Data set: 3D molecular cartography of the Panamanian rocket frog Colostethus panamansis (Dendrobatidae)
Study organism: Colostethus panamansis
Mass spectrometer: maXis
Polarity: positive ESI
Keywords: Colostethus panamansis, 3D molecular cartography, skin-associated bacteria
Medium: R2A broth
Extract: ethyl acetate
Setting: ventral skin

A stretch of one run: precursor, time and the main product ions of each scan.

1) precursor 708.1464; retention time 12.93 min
{"peaks": {"431.088": 34,"362.026": 22,"361.026": 29,"360.028": 30,"359.068": 28,"359.031": 29,"358.065": 36,"357.064": 100,"356.070": 61,"355.071": 42,"302.057": 29,"301.059": 54,"300.061": 49,"299.062": 38,"287.006": 30,"225.050": 27,"224.065": 21,"223.062": 34}}

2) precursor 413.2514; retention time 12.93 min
{"peaks": {"375.189": 12,"374.327": 10,"369.192": 10,"367.203": 13,"352.172": 10,"351.164": 15,"345.233": 13,"302.150": 21,"301.142": 100,"251.084": 11,"212.098": 10,"209.073": 10,"200.113": 10,"193.083": 19,"190.021": 21,"189.017": 32,"172.007": 12,"96.090": 13}}

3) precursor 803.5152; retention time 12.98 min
{"peaks": {"431.278": 2,"415.271": 3,"414.269": 25,"413.265": 100,"302.141": 2,"301.140": 10,"189.015": 2}}

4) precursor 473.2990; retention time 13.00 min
{"peaks": {"471.355": 15,"471.326": 19,"470.256": 11,"418.257": 15,"417.255": 40,"414.267": 7,"413.268": 18,"362.197": 29,"361.190": 98,"347.185": 7,"306.133": 11,"305.128": 100,"301.149": 8,"249.064": 20,"219.050": 7,"189.018": 9,"116.054": 7,"102.092": 7}}

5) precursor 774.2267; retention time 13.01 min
{"peaks": {"445.122": 13,"430.089": 9,"429.085": 24,"373.083": 15,"372.100": 13,"371.100": 39,"360.027": 14,"359.027": 44,"357.071": 11,"356.071": 30,"355.069": 100,"303.021": 9,"300.059": 13,"299.062": 52,"285.011": 18,"270.246": 10,"225.040": 9,"223.062": 18}}

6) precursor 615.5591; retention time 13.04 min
{"peaks": {"559.512": 100,"492.037": 35,"440.889": 31,"428.987": 31,"403.967": 43,"359.079": 42,"357.067": 73,"356.062": 73,"355.067": 73,"301.149": 37,"301.057": 87,"300.054": 42,"285.010": 39,"283.265": 31,"239.092": 33,"195.097": 36,"168.050": 41,"164.078": 33}}

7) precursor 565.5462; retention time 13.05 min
{"peaks": {"528.551": 4,"434.243": 3,"328.339": 6,"327.336": 12,"320.303": 4,"312.315": 4,"311.316": 26,"310.308": 68,"309.325": 6,"299.299": 11,"283.282": 29,"282.278": 100,"281.294": 9,"273.162": 4,"250.184": 4,"211.105": 4,"173.076": 14,"114.905": 3}}

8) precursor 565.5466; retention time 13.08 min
{"peaks": {"511.148": 4,"465.235": 4,"334.282": 4,"328.351": 4,"327.331": 8,"312.192": 4,"311.315": 31,"310.309": 87,"309.325": 27,"299.304": 21,"296.284": 4,"283.279": 10,"282.278": 100,"281.298": 15,"228.215": 4,"219.173": 4,"173.076": 6,"109.099": 4}}

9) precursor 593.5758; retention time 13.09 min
{"peaks": {"548.435": 3,"444.364": 3,"407.207": 3,"375.258": 3,"361.230": 3,"351.320": 4,"339.346": 4,"333.093": 3,"328.339": 11,"327.334": 27,"311.310": 29,"310.308": 100,"309.326": 17,"282.279": 6,"269.138": 3,"263.157": 4,"261.068": 3,"138.090": 3}}

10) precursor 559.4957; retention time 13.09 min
{"peaks": {"557.455": 99,"557.414": 54,"557.339": 55,"503.448": 58,"501.376": 52,"442.214": 53,"413.268": 62,"410.191": 55,"326.180": 74,"292.197": 74,"227.038": 57,"225.056": 50,"221.119": 50,"201.028": 60,"173.080": 53,"169.070": 50,"129.097": 80,"121.059": 100}}

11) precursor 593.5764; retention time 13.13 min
{"peaks": {"591.363": 3,"517.267": 4,"362.166": 4,"338.334": 5,"337.164": 4,"328.335": 8,"327.333": 28,"322.180": 3,"312.311": 6,"311.312": 28,"310.309": 100,"309.325": 25,"299.148": 3,"289.009": 3,"255.147": 3,"183.062": 3,"130.159": 4,"124.046": 4}}

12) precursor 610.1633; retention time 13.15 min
{"peaks": {"418.991": 17,"400.984": 12,"373.084": 12,"357.068": 25,"356.067": 29,"355.069": 100,"303.024": 30,"301.065": 11,"299.063": 53,"286.009": 13,"285.009": 33,"266.996": 18,"241.094": 11,"239.093": 63,"225.042": 26,"221.085": 18,"168.060": 23,"167.053": 64}}

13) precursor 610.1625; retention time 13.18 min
{"peaks": {"420.989": 16,"418.992": 21,"357.059": 23,"356.071": 51,"355.068": 100,"300.065": 26,"299.060": 62,"286.021": 11,"285.013": 86,"282.271": 18,"267.000": 16,"251.133": 12,"240.096": 26,"239.095": 59,"225.039": 12,"167.054": 51,"149.047": 11,"141.127": 11}}

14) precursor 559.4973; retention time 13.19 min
{"peaks": {"557.494": 73,"557.438": 100,"517.275": 24,"499.457": 33,"499.042": 24,"435.237": 32,"407.204": 33,"386.184": 30,"377.088": 24,"364.975": 25,"357.256": 24,"267.119": 28,"251.125": 23,"235.102": 33,"209.087": 25,"191.068": 33,"191.040": 23,"173.068": 24}}

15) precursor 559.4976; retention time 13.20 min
{"peaks": {"557.446": 100,"527.320": 41,"517.284": 47,"469.357": 43,"404.338": 47,"357.061": 42,"325.076": 44,"314.246": 43,"242.295": 39,"237.111": 64,"221.172": 51,"217.103": 39,"197.086": 39,"164.123": 43,"133.083": 48,"124.087": 59,"109.102": 47,"97.065": 52}}

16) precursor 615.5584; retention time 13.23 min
{"peaks": {"613.557": 45,"559.514": 100,"518.284": 33,"389.194": 32,"363.171": 39,"301.134": 32,"295.144": 40,"287.007": 53,"284.995": 31,"266.990": 35,"248.992": 43,"240.097": 29,"235.110": 58,"230.162": 35,"172.990": 36,"137.057": 38,"115.071": 28,"102.125": 30}}

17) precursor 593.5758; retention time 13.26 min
{"peaks": {"555.439": 2,"463.199": 2,"341.119": 2,"338.350": 2,"329.357": 2,"328.339": 9,"327.339": 23,"312.313": 4,"311.312": 36,"310.311": 100,"309.325": 17,"309.171": 2,"282.275": 3,"281.294": 2,"279.157": 2,"259.043": 2,"226.186": 2,"171.144": 2}}

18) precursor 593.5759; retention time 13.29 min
{"peaks": {"555.466": 1,"548.373": 2,"434.109": 1,"389.040": 1,"363.336": 1,"338.338": 3,"328.339": 5,"327.340": 17,"311.314": 24,"311.267": 2,"310.311": 100,"309.326": 20,"283.279": 2,"282.278": 4,"226.176": 2,"163.070": 2,"123.120": 1,"123.040": 2}}

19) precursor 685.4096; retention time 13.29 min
{"peaks": {"682.549": 21,"665.477": 19,"664.452": 16,"629.418": 15,"619.521": 16,"552.340": 21,"497.259": 25,"397.200": 15,"387.217": 15,"367.169": 15,"359.036": 23,"334.112": 15,"309.281": 15,"246.036": 16,"228.205": 61,"227.198": 100,"225.179": 14,"140.911": 17}}

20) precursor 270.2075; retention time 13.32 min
{"peaks": {"227.165": 4,"226.162": 17,"225.160": 100,"224.127": 6,"212.126": 5,"208.151": 4,"207.149": 27,"207.123": 3,"179.117": 4,"169.102": 8,"168.102": 46,"167.117": 18,"141.091": 6,"140.106": 36,"126.089": 5,"123.103": 3,"122.094": 5,"98.061": 6}}

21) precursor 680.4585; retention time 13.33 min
{"peaks": {"665.459": 4,"664.452": 16,"663.453": 45,"620.488": 4,"619.499": 8,"609.405": 4,"608.395": 26,"607.393": 74,"553.336": 9,"552.334": 27,"551.327": 93,"497.276": 5,"496.272": 23,"495.264": 100,"440.210": 7,"439.202": 10,"227.202": 11,"123.040": 4}}

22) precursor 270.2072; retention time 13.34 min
{"peaks": {"268.167": 2,"227.163": 3,"226.147": 16,"225.158": 100,"225.120": 3,"224.122": 7,"207.148": 18,"180.117": 3,"179.112": 6,"169.103": 5,"169.088": 4,"168.101": 45,"167.116": 18,"140.106": 10,"126.094": 11,"122.097": 3,"112.078": 3,"98.057": 5}}

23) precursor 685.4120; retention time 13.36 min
{"peaks": {"665.455": 36,"664.465": 34,"619.502": 45,"609.382": 64,"608.406": 38,"553.331": 51,"552.330": 77,"511.221": 27,"497.275": 41,"496.271": 100,"495.262": 36,"439.201": 37,"251.125": 27,"223.074": 27,"197.078": 29,"131.005": 45}}

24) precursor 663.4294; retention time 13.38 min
{"peaks": {"661.426": 6,"608.397": 17,"607.398": 24,"553.346": 7,"552.330": 19,"551.324": 53,"497.273": 9,"496.266": 41,"495.264": 100,"441.205": 7,"440.214": 9,"439.208": 18,"431.387": 4,"383.142": 7,"295.162": 4,"253.097": 4,"211.091": 7,"150.117": 5}}

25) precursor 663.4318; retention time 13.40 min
{"peaks": {"609.407": 7,"608.386": 9,"607.392": 30,"602.564": 5,"553.346": 8,"552.334": 24,"551.326": 57,"497.268": 5,"496.269": 38,"495.345": 6,"495.262": 100,"440.206": 6,"439.198": 37,"384.150": 6,"383.135": 12,"219.139": 5,"193.083": 6,"142.982": 5}}

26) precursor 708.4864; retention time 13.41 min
{"peaks": {"663.454": 46,"609.410": 9,"608.391": 37,"607.390": 100,"587.532": 13,"553.339": 9,"552.330": 23,"551.328": 86,"496.298": 8,"495.261": 59,"495.213": 9,"439.195": 10,"383.138": 12,"300.074": 8,"285.014": 8,"263.179": 10,"195.107": 11,"131.006": 8}}

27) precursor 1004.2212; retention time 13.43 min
{"peaks": {"431.087": 31,"430.089": 25,"429.088": 29,"373.097": 37,"372.101": 36,"371.100": 45,"361.026": 28,"360.028": 28,"359.028": 35,"358.068": 22,"357.067": 74,"356.069": 66,"355.068": 100,"301.059": 24,"300.063": 19,"299.061": 44,"285.009": 16,"223.062": 23}}

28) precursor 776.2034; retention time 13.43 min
{"peaks": {"445.117": 11,"429.088": 21,"373.080": 14,"372.103": 13,"371.101": 33,"360.026": 11,"359.027": 42,"357.065": 21,"356.072": 30,"355.069": 100,"300.062": 16,"299.061": 54,"297.082": 15,"285.009": 22,"281.049": 11,"225.046": 12,"223.063": 29,"167.055": 10}}

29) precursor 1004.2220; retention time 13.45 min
{"peaks": {"431.088": 32,"430.088": 29,"429.088": 33,"374.092": 17,"373.097": 41,"372.101": 40,"371.101": 47,"361.026": 30,"360.028": 24,"359.028": 39,"358.068": 26,"357.067": 75,"356.070": 77,"355.069": 100,"301.059": 21,"300.062": 25,"299.060": 48,"223.062": 22}}

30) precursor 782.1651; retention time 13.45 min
{"peaks": {"431.080": 27,"373.094": 30,"371.098": 24,"362.027": 22,"361.028": 40,"360.027": 22,"359.028": 31,"358.068": 33,"357.067": 100,"356.072": 56,"355.069": 56,"302.057": 27,"300.063": 42,"299.064": 40,"287.004": 29,"285.009": 22,"225.055": 25,"223.064": 33}}
